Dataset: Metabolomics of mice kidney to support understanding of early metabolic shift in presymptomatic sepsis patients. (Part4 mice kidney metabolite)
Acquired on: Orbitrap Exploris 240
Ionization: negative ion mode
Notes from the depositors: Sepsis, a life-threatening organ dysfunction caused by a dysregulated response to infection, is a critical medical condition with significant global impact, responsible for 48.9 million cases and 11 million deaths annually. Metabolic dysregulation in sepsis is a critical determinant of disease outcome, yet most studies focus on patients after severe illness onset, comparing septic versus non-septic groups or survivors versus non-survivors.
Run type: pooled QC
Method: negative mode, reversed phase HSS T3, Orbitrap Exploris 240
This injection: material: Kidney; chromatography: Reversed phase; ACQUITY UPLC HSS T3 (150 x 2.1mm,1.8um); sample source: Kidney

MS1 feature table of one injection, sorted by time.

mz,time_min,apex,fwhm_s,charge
461.794,0.34,1.3e5,23,-
416.796,0.34,9.2e4,12,-
128.878,0.34,8.9e4,11,-
234.761,0.34,8.0e4,15,-
199.936,0.34,6.7e4,32,-
157.872,0.35,4.0e5,21,-
334.838,0.35,1.1e5,17,-
232.764,0.35,1.0e5,16,-
212.882,0.35,5.9e4,15,-
178.880,0.36,7.2e4,17,-
230.766,0.36,6.4e4,14,-
199.899,0.53,2.3e5,52,-
155.910,0.55,6.7e4,40,-
102.949,0.56,3.0e5,4,1
315.864,0.58,1.0e5,48,-
153.913,0.61,1.9e5,43,-
123.902,0.61,1.7e5,35,-
133.907,0.61,1.3e5,29,-
102.934,0.62,9.3e4,15,-
102.949,0.67,3.1e5,8,-
116.929,0.69,2.5e5,40,-
91.912,0.69,1.2e5,43,-
255.822,0.72,5.9e4,36,-
102.949,0.74,2.9e5,6,-
189.871,0.76,1.6e5,36,-
248.904,0.76,1.2e5,37,-
169.907,0.76,8.0e4,42,-
163.847,0.77,2.6e5,32,-
161.850,0.77,2.3e5,32,-
238.875,0.77,1.6e5,32,-
143.884,0.77,1.1e5,34,-
213.873,0.77,1.1e5,34,-
209.834,0.78,2.0e5,32,-
223.902,0.78,1.3e5,40,-
123.878,0.78,1.1e5,34,-
165.844,0.78,8.2e4,31,-
252.916,0.78,7.6e4,40,-
145.881,0.78,7.3e4,34,-
210.879,0.78,7.1e4,32,-
187.874,0.81,2.3e5,37,-
219.863,0.84,2.1e5,34,-
100.934,0.86,4.4e5,3,-
129.936,0.86,3.6e5,13,-
173.926,0.86,1.5e5,14,-
144.923,0.86,1.4e5,13,-
85.947,0.86,1.2e5,9,-
293.885,0.86,1.1e5,28,-
148.879,0.86,1.1e5,35,-
119.908,0.86,9.6e4,3,-
352.853,0.86,9.0e4,49,-
283.856,0.86,7.9e4,25,-
220.909,0.86,7.2e4,41,-
242.887,0.86,7.0e4,32,-
275.919,0.87,9.6e4,34,-
102.934,0.87,8.0e4,13,-
133.907,0.89,1.2e5,13,-
134.865,0.92,4.2e5,6,-
102.949,0.92,3.2e5,8,-
157.872,0.92,2.4e5,6,-
162.839,0.92,1.8e5,6,-
126.881,0.92,1.2e5,5,-
231.871,0.92,8.2e4,59,-
187.861,0.92,6.4e4,5,-
158.908,0.92,6.3e4,42,-
159.869,0.92,6.0e4,11,-
155.874,0.93,3.8e5,7,-
128.878,0.93,8.0e4,5,-
164.836,0.93,6.5e4,7,-
230.843,0.93,5.9e4,32,-
326.830,0.93,5.7e4,8,-
160.842,0.94,1.7e5,6,-
195.811,0.95,8.5e4,26,-
265.890,0.96,9.9e4,30,-
228.846,0.97,8.3e4,32,-
157.863,0.99,5.7e4,28,-
303.913,1.00,9.3e4,30,-
163.941,1.01,3.2e5,52,-
129.936,1.01,3.1e5,6,-
179.936,1.01,2.0e5,52,-
233.931,1.01,1.7e5,53,-
275.906,1.01,1.5e5,4,-
532.874,1.01,1.3e5,3,1
320.886,1.01,1.3e5,4,-
434.867,1.01,1.2e5,3,-
173.926,1.01,1.1e5,6,-
85.947,1.01,1.1e5,5,-
548.850,1.01,9.6e4,3,1
115.990,1.01,8.9e4,3,-
262.930,1.01,8.2e4,3,1
205.936,1.01,5.9e4,51,-
304.871,1.02,3.3e5,3,1
131.984,1.02,2.9e5,3,1
302.874,1.02,2.9e5,3,1
418.894,1.02,2.4e5,3,1
312.903,1.02,2.3e5,3,-
386.939,1.02,2.2e5,3,1
178.949,1.02,1.7e5,3,-
314.900,1.02,1.6e5,3,-
516.897,1.02,1.4e5,3,1
340.946,1.02,1.3e5,3,-
289.949,1.02,1.1e5,3,-
276.876,1.02,1.1e5,3,1
327.877,1.02,9.9e4,3,-
144.904,1.02,9.8e4,3,-
102.989,1.02,9.5e4,3,-
110.943,1.02,9.4e4,3,-
274.879,1.02,9.1e4,3,-
325.880,1.02,9.0e4,3,-
154.933,1.02,7.9e4,3,-
329.876,1.02,6.4e4,3,-
307.907,1.02,6.2e4,3,-
145.941,1.02,6.0e4,4,-
244.964,1.02,6.0e4,3,-
304.909,1.03,2.8e5,4,1
294.880,1.03,1.2e5,4,-
178.865,1.03,7.7e4,3,-
136.872,1.04,2.5e5,3,1
168.836,1.04,2.1e5,2,-
134.875,1.04,2.0e5,3,-
180.862,1.04,1.0e5,5,-
625.186,1.05,2.4e5,3,-
161.093,1.05,1.6e5,3,-
226.966,1.07,1.5e5,3,-
259.022,1.07,1.2e5,3,-
344.854,1.08,2.0e5,2,-
258.916,1.08,1.1e5,3,-
196.894,1.08,6.7e4,3,-
241.059,1.08,6.7e4,3,-
198.918,1.09,4.5e5,3,-
157.872,1.09,4.3e5,3,-
232.902,1.09,3.3e5,3,-
176.936,1.09,3.2e5,3,-
130.958,1.09,2.1e5,3,-
194.947,1.09,1.9e5,3,-
159.869,1.09,1.4e5,2,-
98.974,1.09,1.2e5,3,-
254.906,1.10,4.3e5,2,-
260.998,1.11,3.9e5,3,-
132.946,1.11,3.2e5,3,-
120.012,1.11,2.8e5,3,-
258.038,1.11,1.5e5,5,-
203.074,1.11,9.3e4,6,-
232.130,1.11,7.3e4,4,-
161.850,1.12,4.1e5,3,-
125.873,1.12,4.0e5,3,-
209.834,1.12,3.7e5,3,-
307.151,1.12,3.5e5,5,-
127.870,1.12,2.0e5,4,-
216.135,1.12,1.8e5,5,-
203.087,1.12,1.4e5,5,-
201.071,1.12,1.4e5,7,-
241.012,1.12,1.3e5,3,-
180.899,1.12,9.3e4,3,-
136.863,1.13,4.3e5,7,-
257.982,1.13,4.1e5,2,-
88.040,1.13,3.8e5,4,-
115.004,1.13,2.7e5,4,-
79.957,1.13,2.4e5,3,-
71.014,1.13,2.0e5,4,-
125.007,1.13,1.9e5,3,-
113.036,1.13,1.8e5,3,-
165.844,1.13,1.5e5,3,-
161.046,1.13,1.3e5,5,-
221.984,1.13,1.2e5,3,-
251.018,1.13,1.1e5,3,-
114.020,1.13,1.1e5,3,-
138.860,1.13,8.1e4,7,-
225.898,1.13,6.6e4,6,-
175.025,1.14,4.4e5,3,-
178.815,1.14,2.8e5,3,-
239.844,1.14,1.9e5,2,-
257.819,1.14,1.7e5,3,-
300.049,1.14,1.3e5,3,-
217.866,1.14,1.0e5,5,-
260.125,1.14,9.2e4,3,-
136.910,1.14,7.4e4,6,-
133.014,1.15,3.3e5,4,-
229.012,1.15,3.1e5,3,-
72.993,1.15,2.7e5,3,-
214.049,1.15,2.3e5,3,-
157.014,1.15,1.9e5,4,-
168.981,1.15,1.5e5,3,-
215.869,1.15,1.5e5,5,-
85.030,1.15,1.4e5,3,-
147.030,1.15,1.3e5,5,-
310.941,1.15,1.1e5,3,-
180.813,1.15,1.0e5,3,-
168.043,1.15,1.0e5,3,-
73.030,1.15,8.0e4,3,-
176.942,1.15,7.8e4,4,-
142.944,1.17,3.9e5,4,-
129.936,1.17,3.7e5,5,-
205.035,1.17,2.0e5,4,-
177.913,1.17,2.0e5,4,-
218.078,1.17,1.8e5,3,1
221.903,1.17,1.6e5,4,-
241.094,1.17,1.5e5,5,-
185.926,1.17,1.3e5,4,-
168.836,1.17,1.3e5,5,-
85.947,1.17,1.2e5,7,-
